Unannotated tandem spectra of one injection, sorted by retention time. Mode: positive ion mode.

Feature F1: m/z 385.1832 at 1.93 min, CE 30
# MZ	relative abundance
97.0648	100
109.0645	52
109.1012	50
221.8912	60

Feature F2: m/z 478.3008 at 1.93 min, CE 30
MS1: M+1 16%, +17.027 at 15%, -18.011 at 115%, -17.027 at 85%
# MZ	relative abundance
58.9309	73
59.0604	81
81.0707	74
88.1120	79
123.0810	100
238.0840	81

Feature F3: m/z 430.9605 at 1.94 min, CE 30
# MZ	relative abundance
59.0249	46
59.0604	80
88.1120	78
102.0910	93
107.0394	55
123.1165	100
191.1698	45
202.1082	65
312.7130	75
334.7255	66

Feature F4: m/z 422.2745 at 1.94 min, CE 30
# MZ	relative abundance
84.3622	91
102.3461	100
208.7285	95
307.7629	86
342.6335	95

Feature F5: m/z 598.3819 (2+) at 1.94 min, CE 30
# MZ	relative abundance
145.2136	24
174.0217	32
174.9330	24
192.4253	27
246.1350	48
292.4961	26
400.5175	30
476.3222	35
598.3823	100

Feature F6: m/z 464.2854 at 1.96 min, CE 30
# MZ	relative abundance
65.0694	24
66.9106	22
323.2584	100
357.2428	23

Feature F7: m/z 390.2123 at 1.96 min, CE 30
# MZ	relative abundance
61.9781	91
88.1117	100
169.0862	93
289.3511	76
305.8121	86

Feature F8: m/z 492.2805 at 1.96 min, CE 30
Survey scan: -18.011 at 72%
# MZ	relative abundance
59.0604	36
88.1116	41
99.0439	36
123.0807	43
254.9350	34
363.1726	100
385.8250	33

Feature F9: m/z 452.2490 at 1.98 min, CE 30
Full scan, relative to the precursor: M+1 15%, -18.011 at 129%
# MZ	relative abundance
70.3225	69
88.1122	86
94.4067	65
97.0652	100
100.0580	62
117.5415	61

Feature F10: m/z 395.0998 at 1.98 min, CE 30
# MZ	relative abundance
105.0337	60
115.9411	23
149.0225	31
189.0051	34
238.9860	40
256.9946	60
282.9758	100
354.2166	25

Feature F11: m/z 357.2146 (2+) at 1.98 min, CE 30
# MZ	relative abundance
88.1116	25
113.0600	18
123.1167	41
143.0942	31
159.0659	23
202.1081	34
216.1234	91
250.1540	100
250.6572	23
416.2253	29

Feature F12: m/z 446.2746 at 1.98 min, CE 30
# MZ	relative abundance
88.1119	100
99.0446	60
109.0642	74
366.6556	68

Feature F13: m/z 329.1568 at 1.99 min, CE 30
# MZ	relative abundance
230.0931	94
231.0969	91
255.1205	100

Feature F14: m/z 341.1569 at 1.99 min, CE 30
# MZ	relative abundance
107.9230	59
109.1011	63
123.1176	59
182.8784	63
209.0796	71
276.2857	66
341.1556	100

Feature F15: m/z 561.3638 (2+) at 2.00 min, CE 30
# MZ	relative abundance
123.1169	35
140.1434	22
202.1068	49
216.1231	44
298.2010	24
312.7143	64
313.2153	19
341.2442	27
561.3656	100
824.5246	28

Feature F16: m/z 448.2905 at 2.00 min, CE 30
# MZ	relative abundance
66.0418	27
88.1121	100
97.0638	33
99.0440	43
109.0644	32
203.2298	28
290.3602	27

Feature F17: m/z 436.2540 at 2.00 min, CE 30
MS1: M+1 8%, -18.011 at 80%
# MZ	relative abundance
97.0647	69
99.0442	100
120.9187	70
135.0255	61
246.1684	66

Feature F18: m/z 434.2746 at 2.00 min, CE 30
# MZ	relative abundance
88.1117	68
95.0853	52
97.0644	80
119.0860	60
123.1167	48
220.1703	100
239.2372	43
293.8698	37
379.3874	40
383.7715	47

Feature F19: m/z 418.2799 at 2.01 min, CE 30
# MZ	relative abundance
56.9477	65
59.9608	63
88.1121	100
99.0437	72
123.0798	64
257.3036	75

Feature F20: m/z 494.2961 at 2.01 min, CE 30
# MZ	relative abundance
75.8919	4
81.0687	3
96.0934	4
102.0913	8
123.0807	5
184.0734	100
357.2567	4

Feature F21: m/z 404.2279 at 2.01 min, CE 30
# MZ	relative abundance
88.1118	100
96.4252	38
105.1686	37
120.8981	37
123.6423	37
131.0905	36

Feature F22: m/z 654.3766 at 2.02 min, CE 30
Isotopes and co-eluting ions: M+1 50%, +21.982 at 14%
# MZ	relative abundance
106.2956	4
181.3982	4
184.0731	100
226.7073	4
589.6341	5

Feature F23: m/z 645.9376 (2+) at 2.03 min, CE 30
# MZ	relative abundance
140.1436	12
184.0737	19
184.1696	12
202.1074	11
341.2440	15
476.3182	12
476.8209	10
495.3416	12
645.9380	100
868.5641	12

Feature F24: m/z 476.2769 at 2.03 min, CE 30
# MZ	relative abundance
74.3554	18
93.0703	19
134.3804	17
148.2624	16
298.2015	21
335.2567	100

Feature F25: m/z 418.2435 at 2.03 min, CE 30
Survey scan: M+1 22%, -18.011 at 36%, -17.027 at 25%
# MZ	relative abundance
64.4054	100
158.2015	89
185.3035	96
372.1777	93

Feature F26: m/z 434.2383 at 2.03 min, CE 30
# MZ	relative abundance
55.9066	59
60.9454	66
119.0847	100
298.7304	71

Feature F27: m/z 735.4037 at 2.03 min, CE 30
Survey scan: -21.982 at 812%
# MZ	relative abundance
180.9154	12
184.0727	100
298.2002	14
735.3981	18

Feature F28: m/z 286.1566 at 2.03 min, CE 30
# MZ	relative abundance
123.1159	14
174.0317	56
230.0934	100
268.2643	43

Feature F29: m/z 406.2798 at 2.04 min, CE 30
# MZ	relative abundance
74.2745	95
76.7319	90
102.2142	100
146.4789	92

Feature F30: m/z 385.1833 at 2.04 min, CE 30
# MZ	relative abundance
58.9142	60
88.1118	99
94.9074	52
97.0642	94
109.0651	65
123.0410	100
253.1951	55
255.1196	71
347.9942	59

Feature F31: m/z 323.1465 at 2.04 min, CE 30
# MZ	relative abundance
83.0297	45
83.0490	78
105.1188	45
113.1068	44
149.0231	100
235.1288	46
247.0507	45
323.1489	80

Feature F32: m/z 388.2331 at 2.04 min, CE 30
# MZ	relative abundance
65.9774	93
71.3837	77
123.3771	76
129.0871	84
129.2283	91
153.3934	79
161.6838	98
185.4678	86
271.1594	100
276.4841	91

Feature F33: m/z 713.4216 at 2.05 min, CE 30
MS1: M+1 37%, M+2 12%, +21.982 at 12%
# MZ	relative abundance
84.0809	13
123.1171	35
184.0734	60
216.1227	100
285.1790	26
298.2010	78
499.2994	35
713.4208	57

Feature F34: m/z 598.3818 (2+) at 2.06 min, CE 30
# MZ	relative abundance
126.5524	52
135.4691	48
137.4866	47
222.6460	54
598.3842	100

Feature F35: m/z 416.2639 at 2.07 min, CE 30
# MZ	relative abundance
88.1119	31
100.8768	27
101.9899	28
119.0853	100
120.0892	83
120.1327	27
303.1992	29

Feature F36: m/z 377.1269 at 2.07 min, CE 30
# MZ	relative abundance
59.0603	29
147.1206	17
231.8792	17
257.3180	16
261.0411	23
279.0539	100
297.0673	53
319.0764	17

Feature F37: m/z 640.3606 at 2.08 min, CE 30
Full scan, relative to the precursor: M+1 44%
# MZ	relative abundance
86.0969	3
182.8881	3
184.0733	100
275.9790	2

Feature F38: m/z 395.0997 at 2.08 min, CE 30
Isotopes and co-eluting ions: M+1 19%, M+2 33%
# MZ	relative abundance
85.0862	16
95.0852	24
105.0332	85
149.0236	56
238.9853	40
256.9956	89
264.9644	45
282.9737	100
295.0492	19
395.1028	19

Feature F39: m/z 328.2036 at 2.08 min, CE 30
# MZ	relative abundance
66.8394	27
75.8929	30
92.3481	31
111.9544	30
139.6702	30
230.0939	100

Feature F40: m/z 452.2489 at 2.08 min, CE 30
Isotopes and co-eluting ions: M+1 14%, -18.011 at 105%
# MZ	relative abundance
59.0021	32
77.0600	34
88.1121	47
88.8876	32
95.0838	36
222.0783	34
311.2578	100

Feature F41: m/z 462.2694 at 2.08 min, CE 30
# MZ	relative abundance
52.1517	85
52.4469	78
76.5376	100
208.9310	79

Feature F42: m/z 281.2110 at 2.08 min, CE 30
# MZ	relative abundance
57.0698	8
58.0732	3
83.0495	3
104.9923	7
113.0595	3
123.0803	5
123.1174	7
149.0231	64
150.0264	86
151.0281	100

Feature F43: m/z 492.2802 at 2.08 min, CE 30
# MZ	relative abundance
65.8786	35
66.4029	35
93.3172	44
363.1737	100
392.3405	34
411.5634	34
487.8529	37

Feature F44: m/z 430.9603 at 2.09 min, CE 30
# MZ	relative abundance
123.1168	100
135.0487	71
285.0942	79
340.9341	82

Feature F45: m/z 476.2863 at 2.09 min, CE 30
# MZ	relative abundance
63.3783	41
81.2153	36
116.3158	36
335.2594	100
364.1773	44
452.2454	37

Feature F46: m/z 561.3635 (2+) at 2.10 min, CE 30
# MZ	relative abundance
123.1166	23
202.1076	23
298.2003	30
312.7141	41
341.2448	28
353.7530	28
454.2970	22
561.3625	100
824.5291	25
1077.3350	24

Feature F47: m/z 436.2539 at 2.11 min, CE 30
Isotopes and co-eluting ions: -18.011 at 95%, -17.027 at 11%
# MZ	relative abundance
51.4749	85
52.1231	82
68.8749	84
78.5833	85
82.3706	90
92.1276	83
151.5398	80
258.9936	100

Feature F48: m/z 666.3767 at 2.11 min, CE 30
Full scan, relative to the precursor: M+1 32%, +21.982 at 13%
# MZ	relative abundance
86.0963	3
184.0518	3
184.0732	100

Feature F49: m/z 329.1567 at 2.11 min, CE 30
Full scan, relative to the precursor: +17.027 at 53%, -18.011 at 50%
# MZ	relative abundance
83.7356	100
123.3065	84
132.6686	77
329.1565	96

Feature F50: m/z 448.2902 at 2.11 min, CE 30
# MZ	relative abundance
88.1120	100
246.8225	57
315.1518	60
407.4682	69

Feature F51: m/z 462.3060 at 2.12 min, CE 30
# MZ	relative abundance
99.0438	100
113.0249	84
141.1338	71
173.8745	89
265.2542	87
297.3390	80
305.7571	64
313.0125	98
390.0721	76

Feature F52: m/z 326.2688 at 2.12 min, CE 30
# MZ	relative abundance
52.5928	100
60.2073	96
70.7315	93
73.9247	94
85.4734	96
111.0797	98

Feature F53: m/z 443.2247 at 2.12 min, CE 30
# MZ	relative abundance
66.1108	100
109.1011	84
131.0531	91

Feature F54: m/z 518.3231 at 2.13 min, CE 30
# MZ	relative abundance
62.7273	17
66.2606	19
104.1068	64
184.0732	100
320.4575	16

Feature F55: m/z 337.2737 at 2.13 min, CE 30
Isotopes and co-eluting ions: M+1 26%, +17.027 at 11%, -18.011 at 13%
# MZ	relative abundance
59.0601	49
60.0808	100
95.0856	74
109.1012	57
126.1138	43
187.2305	38
290.8232	44
337.2762	74

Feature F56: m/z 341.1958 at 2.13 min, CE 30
# MZ	relative abundance
114.9899	85
118.0342	84
123.0794	90
210.9818	100
225.1165	99

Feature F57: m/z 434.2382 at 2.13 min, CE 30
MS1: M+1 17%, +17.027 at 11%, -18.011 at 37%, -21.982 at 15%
# MZ	relative abundance
90.2143	91
133.8391	82
165.4694	86
186.4633	100
395.2552	82

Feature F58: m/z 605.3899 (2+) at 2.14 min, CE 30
# MZ	relative abundance
184.0736	63
216.1237	41
274.2679	18
356.7417	18
397.7766	17
498.3264	17
544.4551	17
605.3974	100
777.0994	17
995.0677	17

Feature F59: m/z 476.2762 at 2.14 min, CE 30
# MZ	relative abundance
73.0177	55
220.1953	44
287.2311	49
295.0346	49
335.2589	100

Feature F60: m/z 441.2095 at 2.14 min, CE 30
# MZ	relative abundance
59.0605	100
107.0654	54
123.0800	61
148.8991	52
314.7766	54

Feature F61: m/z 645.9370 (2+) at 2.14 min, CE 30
# MZ	relative abundance
140.1438	27
153.4837	14
184.0727	71
319.2240	14
323.9447	20
375.7688	21
376.2670	14
476.3167	27
476.8194	16
645.9391	100

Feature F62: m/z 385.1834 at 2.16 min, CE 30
# MZ	relative abundance
97.0646	100
179.1044	71
338.0004	65

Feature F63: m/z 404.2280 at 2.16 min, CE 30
# MZ	relative abundance
57.9097	100
88.1121	93
115.0746	88
150.0418	86

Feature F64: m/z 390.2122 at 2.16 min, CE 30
# MZ	relative abundance
50.5141	100

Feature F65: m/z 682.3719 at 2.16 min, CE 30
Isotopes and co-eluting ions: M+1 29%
# MZ	relative abundance
101.0143	2
184.0730	100
218.8258	2
676.2202	3

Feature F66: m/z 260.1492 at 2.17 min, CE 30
# MZ	relative abundance
59.2563	98
64.8716	89
67.2502	100
170.5645	93
179.1085	99
204.3207	98

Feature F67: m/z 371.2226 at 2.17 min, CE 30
# MZ	relative abundance
99.8683	27
110.0126	31
123.0816	27
371.2224	100

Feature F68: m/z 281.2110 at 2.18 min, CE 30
# MZ	relative abundance
57.0698	5
83.0491	2
104.9921	4
123.0805	2
123.1170	2
149.0231	66
150.0265	90
151.0282	100
181.1588	3

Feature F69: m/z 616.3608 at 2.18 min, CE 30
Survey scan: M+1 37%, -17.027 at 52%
# MZ	relative abundance
104.1073	4
184.0732	100
205.9658	4
308.0150	4

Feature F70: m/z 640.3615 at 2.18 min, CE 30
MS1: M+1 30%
# MZ	relative abundance
68.9827	4
184.0730	100
214.1897	4
413.9989	4
421.8046	4
640.3602	5

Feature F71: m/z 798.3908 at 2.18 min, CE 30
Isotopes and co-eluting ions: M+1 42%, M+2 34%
# MZ	relative abundance
184.0728	100
225.1127	65
404.0109	16
467.2262	22

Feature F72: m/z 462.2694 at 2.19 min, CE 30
# MZ	relative abundance
50.0169	97
78.1060	80
165.8582	85
311.7275	84
439.7054	100

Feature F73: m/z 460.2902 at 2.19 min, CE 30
# MZ	relative abundance
59.0603	45
119.0854	100
132.9961	44
161.8562	46

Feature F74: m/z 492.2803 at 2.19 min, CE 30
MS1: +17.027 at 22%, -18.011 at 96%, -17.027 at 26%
# MZ	relative abundance
55.6949	41
81.5671	32
102.3356	33
199.6186	33
363.1725	100

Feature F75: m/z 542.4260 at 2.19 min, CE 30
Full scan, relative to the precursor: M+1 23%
# MZ	relative abundance
71.0857	51
82.9988	30
85.1014	54
89.0595	54
99.9561	32
133.0856	62
184.0738	100
249.0756	37
424.4676	32
427.2540	32

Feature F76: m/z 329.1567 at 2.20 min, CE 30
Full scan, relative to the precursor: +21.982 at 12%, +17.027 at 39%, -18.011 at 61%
# MZ	relative abundance
51.8611	59
63.8588	60
72.3245	59
112.8285	54
261.3711	67
329.1556	100

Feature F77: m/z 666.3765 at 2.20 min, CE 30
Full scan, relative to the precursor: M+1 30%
# MZ	relative abundance
107.6261	3
184.0732	100
261.6327	3

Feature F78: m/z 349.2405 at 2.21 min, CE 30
# MZ	relative abundance
79.0566	80
85.1013	100
109.1013	90
152.9269	86
184.1451	78

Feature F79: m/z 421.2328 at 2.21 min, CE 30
# MZ	relative abundance
56.9735	24
86.0952	23
229.1908	27
311.0277	25
321.1411	35
388.4140	25
421.2319	100

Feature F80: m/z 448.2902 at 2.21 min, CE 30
# MZ	relative abundance
50.1614	100
53.5300	84
66.7452	88
72.4101	99
100.1869	80
130.7675	93
134.7880	98
249.4561	94
349.3512	93

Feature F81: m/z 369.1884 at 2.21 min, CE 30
# MZ	relative abundance
58.0837	84
123.0418	100
164.4403	91
171.1597	85
305.6167	92

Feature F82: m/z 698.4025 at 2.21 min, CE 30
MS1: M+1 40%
# MZ	relative abundance
86.0971	3
184.0731	100
436.4562	3
674.0373	4
698.3989	4

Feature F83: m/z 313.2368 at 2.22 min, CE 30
# MZ	relative abundance
123.1161	21
166.1058	21
181.0835	25
313.2328	100

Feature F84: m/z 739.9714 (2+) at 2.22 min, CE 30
# MZ	relative abundance
184.0732	100
689.9198	16
739.9749	44

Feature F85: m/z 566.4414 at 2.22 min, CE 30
# MZ	relative abundance
77.0621	10
104.1069	19
107.9261	9
182.8765	9
184.0726	100
461.4021	8
507.2466	37

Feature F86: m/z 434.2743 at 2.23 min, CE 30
# MZ	relative abundance
80.9638	84
87.9090	100
203.0232	90

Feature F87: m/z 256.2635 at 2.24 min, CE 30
# MZ	relative abundance
94.6180	29
111.0439	62
256.2649	100

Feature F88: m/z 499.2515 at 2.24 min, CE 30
# MZ	relative abundance
59.0604	68
62.9570	63
71.0853	65
76.0664	68
85.1007	100
89.0594	94
133.0874	63
229.8703	61

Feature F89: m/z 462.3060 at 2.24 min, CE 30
# MZ	relative abundance
88.1119	100
97.0645	66
113.0593	51
453.1984	61

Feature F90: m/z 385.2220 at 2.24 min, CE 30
# MZ	relative abundance
97.0646	98
109.0646	100
123.0410	91
125.8715	60
255.1225	76

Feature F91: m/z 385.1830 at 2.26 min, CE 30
# MZ	relative abundance
88.1121	100
95.0851	65
97.0649	74
102.1275	71
109.0642	90
137.0564	68
145.1611	67
263.1359	59
298.8718	73

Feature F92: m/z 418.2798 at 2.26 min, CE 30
# MZ	relative abundance
64.0343	47
74.0963	81
88.1120	100
89.0206	52
102.1275	57
123.0798	65

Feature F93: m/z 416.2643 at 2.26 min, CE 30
# MZ	relative abundance
59.0601	33
88.1120	59
113.0592	31
119.0855	100
120.0887	74
123.0797	31
170.7979	28
321.6866	26

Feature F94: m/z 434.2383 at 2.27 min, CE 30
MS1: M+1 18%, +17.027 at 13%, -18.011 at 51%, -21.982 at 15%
# MZ	relative abundance
74.0965	66
88.1118	100
100.9019	28
110.9500	31
113.0596	47
313.7128	32
361.0921	28

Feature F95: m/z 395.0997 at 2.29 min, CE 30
# MZ	relative abundance
79.9114	80
105.0337	100
121.1016	90
213.0550	93
222.8441	72

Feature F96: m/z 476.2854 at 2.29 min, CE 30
# MZ	relative abundance
88.1120	100
93.9426	54
97.0643	73
139.0730	52

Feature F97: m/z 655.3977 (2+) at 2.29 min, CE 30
# MZ	relative abundance
184.0738	43
202.1078	25
216.1224	63
284.1886	12
360.1666	22
548.3421	24
548.8399	19
655.4010	100
1126.6284	34
1127.6285	18

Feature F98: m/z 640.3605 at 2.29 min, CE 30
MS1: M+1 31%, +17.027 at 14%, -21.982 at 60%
# MZ	relative abundance
88.1116	5
184.0730	100
209.0589	6
604.8963	4

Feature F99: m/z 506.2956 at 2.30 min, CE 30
# MZ	relative abundance
88.1120	100
97.0645	47
99.0437	78
120.9156	51
238.0045	50
402.9038	52

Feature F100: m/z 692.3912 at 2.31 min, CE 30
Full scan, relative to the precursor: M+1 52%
# MZ	relative abundance
86.0961	2
96.0446	3
184.0522	5
184.0731	100

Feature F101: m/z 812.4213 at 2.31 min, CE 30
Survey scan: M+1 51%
# MZ	relative abundance
119.0858	16
123.1171	23
184.0730	100
216.1223	78
223.9956	13
464.2331	12
598.3026	39
602.9175	14

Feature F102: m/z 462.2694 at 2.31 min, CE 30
# MZ	relative abundance
59.0600	55
88.1121	100
97.0648	95
99.0439	61
102.1277	75
113.0597	72
123.0806	60
299.2579	91
390.9073	51
419.2194	53

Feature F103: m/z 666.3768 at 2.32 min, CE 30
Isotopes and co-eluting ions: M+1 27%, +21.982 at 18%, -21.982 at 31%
# MZ	relative abundance
78.1524	6
138.3734	5
184.0731	100
191.7705	6
459.5507	6

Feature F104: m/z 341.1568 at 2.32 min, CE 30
# MZ	relative abundance
53.9435	47
123.0804	72
165.8925	44
341.1537	100

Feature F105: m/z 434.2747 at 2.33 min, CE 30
# MZ	relative abundance
61.9515	45
74.0962	84
88.1121	100
97.0643	65
115.0757	41
160.9789	48
302.2708	42
338.9003	41

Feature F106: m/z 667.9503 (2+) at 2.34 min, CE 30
# MZ	relative abundance
184.0732	100
202.1074	10
385.2697	16
476.3157	12
517.3560	13
667.9500	100
669.4505	8
868.5525	9
1151.7223	26
1152.7562	15

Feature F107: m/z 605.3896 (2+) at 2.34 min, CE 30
# MZ	relative abundance
156.5235	14
184.0727	75
202.1092	15
202.7915	13
216.1235	37
220.9546	15
284.9431	13
397.7814	20
570.9329	13
605.3939	100

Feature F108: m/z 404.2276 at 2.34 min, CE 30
# MZ	relative abundance
59.0601	39
88.1120	100
99.0433	43
279.9166	30

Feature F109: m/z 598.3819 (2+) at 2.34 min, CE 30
# MZ	relative abundance
184.0745	15
202.1081	19
246.1347	29
325.7216	15
375.7675	17
426.2714	16
476.3179	24
548.3350	17
598.3804	100
868.5574	25

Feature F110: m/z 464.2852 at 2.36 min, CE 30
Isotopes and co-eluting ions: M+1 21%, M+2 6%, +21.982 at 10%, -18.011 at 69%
# MZ	relative abundance
88.1120	59
99.0439	100
106.9404	52
106.9509	51
123.0807	57

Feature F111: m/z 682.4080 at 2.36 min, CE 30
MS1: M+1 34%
# MZ	relative abundance
86.0961	2
184.0731	100

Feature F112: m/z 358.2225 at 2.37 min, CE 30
# MZ	relative abundance
59.5108	47
60.0809	47
79.6515	48
88.1119	100
105.4075	48
169.9932	45

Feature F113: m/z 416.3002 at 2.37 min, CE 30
# MZ	relative abundance
53.9782	25
88.1120	98
119.0855	100
120.0892	72
123.0803	30
279.1762	26
370.7900	27
416.3044	31

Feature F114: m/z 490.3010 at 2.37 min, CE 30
# MZ	relative abundance
64.9960	31
88.1121	100
319.9346	30
358.2929	37
405.1139	36

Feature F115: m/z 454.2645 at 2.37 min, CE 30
# MZ	relative abundance
57.0699	70
71.0855	100
83.0855	35
85.1012	91
88.1120	48
89.0599	78
133.0861	85

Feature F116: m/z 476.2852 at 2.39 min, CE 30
# MZ	relative abundance
59.0603	71
88.1119	76
99.0438	100
364.1699	95

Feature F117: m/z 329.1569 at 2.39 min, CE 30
# MZ	relative abundance
52.6625	87
59.0602	89
89.2135	73
100.6118	99
108.8147	84
284.9643	75
329.1568	100

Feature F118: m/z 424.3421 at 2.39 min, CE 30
# MZ	relative abundance
85.0283	100
184.0732	56
216.2700	57
275.1602	51
407.0507	47
424.3399	77

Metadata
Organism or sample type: Caenorhabditis elegans
Instrument: Thermo Orbitrap ID-X Tribrid
Sample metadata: material: whole worms (day 1 adults); medium: NGM plates with OP50, 51 mM NaCl; genotype: osm-8(dr170) mutant; method: positive mode lipidomics, C18; time: day 1 adult; chromatography: Reversed phase; Thermo Accucore Vanquish C18+ UHPLC (100 x 2.1mm, 1.5um)
Project: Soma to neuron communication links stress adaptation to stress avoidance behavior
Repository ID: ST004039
